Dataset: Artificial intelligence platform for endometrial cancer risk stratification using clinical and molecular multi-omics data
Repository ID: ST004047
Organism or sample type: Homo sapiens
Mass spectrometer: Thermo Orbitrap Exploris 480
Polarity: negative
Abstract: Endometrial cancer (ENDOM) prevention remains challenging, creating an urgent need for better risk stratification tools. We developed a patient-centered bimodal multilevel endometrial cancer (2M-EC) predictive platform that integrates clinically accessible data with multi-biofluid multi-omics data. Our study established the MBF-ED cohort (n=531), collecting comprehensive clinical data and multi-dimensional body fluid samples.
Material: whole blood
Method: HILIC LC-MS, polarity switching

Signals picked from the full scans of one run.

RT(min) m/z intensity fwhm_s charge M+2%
1.43 282.220 2.5e6 10 - -
1.43 437.363 2.5e6 13 - -
1.43 541.388 2.4e6 15 - -
1.43 505.353 2.3e6 15 - -
1.43 513.357 2.1e6 14 - -
1.43 415.285 2.0e6 14 - -
1.43 167.035 1.9e6 11 - -
1.43 395.316 1.9e6 15 - -
1.43 515.410 1.8e6 29 - -
1.43 598.505 1.8e6 13 - -
1.43 497.363 1.8e6 15 - -
1.43 773.530 1.7e6 9 - -
1.43 307.228 1.6e6 11 - -
1.43 569.420 1.6e6 13 - -
1.43 479.374 1.5e6 13 - -
1.43 256.192 1.5e6 5 - -
1.43 197.118 1.5e6 11 - -
1.43 564.435 1.4e6 12 - -
1.43 199.109 1.4e6 7 - -
1.43 511.341 1.4e6 15 - -
1.43 471.312 1.3e6 11 - -
1.43 613.445 1.3e6 7 - -
1.43 467.339 1.0e6 5 - -
1.44 278.226 8.0e6 8 2 -
1.44 578.487 7.8e6 13 - -
1.44 223.170 6.3e6 10 2 -
1.44 284.267 6.0e6 12 - -
1.44 260.207 5.8e6 10 - -
1.44 159.103 5.8e6 15 - -
1.44 485.326 5.8e6 10 1 -
1.44 311.168 4.3e6 41 1 -
1.44 453.301 3.6e6 10 1 -
1.44 407.317 3.5e6 13 - -
1.44 504.414 3.4e6 11 - -
1.44 429.301 3.1e6 10 - -
1.44 129.019 3.0e6 26 - -
1.44 241.181 2.9e6 9 - -
1.44 289.246 2.9e6 9 - -
1.44 347.186 2.8e6 8 - -
1.44 293.212 2.6e6 11 - -
1.44 505.425 2.6e6 7 - -
1.44 569.478 2.4e6 15 - -
1.44 239.165 2.3e6 11 - -
1.44 249.186 2.3e6 9 - -
1.44 154.947 2.3e6 11 - -
1.44 253.144 2.1e6 12 - -
1.44 275.107 2.1e6 7 - -
1.44 112.999 2.0e6 11 - -
1.44 112.987 2.0e6 43 - -
1.44 225.168 1.9e6 7 - -
1.44 211.170 1.8e6 10 - -
1.44 195.139 1.7e6 11 - -
1.44 421.369 1.6e6 10 - -
1.44 244.137 1.5e6 12 - -
1.44 243.196 1.4e6 11 - -
1.44 98.025 1.3e6 9 - -
1.44 347.295 1.3e6 8 - -
1.44 128.993 1.2e6 9 - -
1.46 227.202 8.2e6 11 1 -
1.46 259.199 7.7e6 9 2 -
1.46 435.348 7.6e6 13 - -
1.46 315.254 7.5e6 11 - -
1.46 423.348 7.2e6 13 1 -
1.46 232.176 6.9e6 9 - -
1.46 565.447 6.8e6 14 1 -
1.46 435.311 5.2e6 18 1 -
1.46 250.194 5.0e6 9 2 -
1.46 71.014 5.0e6 13 - -
1.46 246.191 4.9e6 10 - -
1.46 221.155 4.6e6 10 - -
1.46 274.223 4.5e6 9 - -
1.46 303.233 4.4e6 13 - -
1.46 477.395 4.3e6 13 1 -
1.46 313.238 4.3e6 6 - -
1.46 890.591 4.0e6 11 - -
1.46 280.622 3.3e6 34 - -
1.46 607.458 3.2e6 15 1 -
1.46 172.958 3.1e6 7 - -
1.46 237.186 2.8e6 7 - -
1.46 285.215 2.8e6 11 - -
1.46 339.200 2.7e6 49 - -
1.46 219.139 2.6e6 10 - -
1.46 215.165 2.6e6 11 - -
1.46 824.580 2.5e6 10 1 -
1.46 401.342 2.4e6 11 - -
1.46 97.029 2.3e6 10 - -
1.46 455.316 2.2e6 12 - -
1.46 125.024 2.2e6 10 - -
1.46 102.020 1.8e6 19 - -
1.46 213.113 1.8e6 14 - -
1.46 433.296 1.6e6 17 - -
1.46 552.471 1.5e6 17 - -
1.46 533.456 1.4e6 7 - -
1.46 154.991 1.3e6 6 - -
1.46 319.264 1.2e6 9 - -
1.47 258.191 8.3e6 10 - -
1.47 892.606 7.3e6 9 - -
1.47 236.178 6.1e6 6 2 -
1.47 327.181 5.3e6 20 1 -
1.47 213.149 5.1e6 11 - -
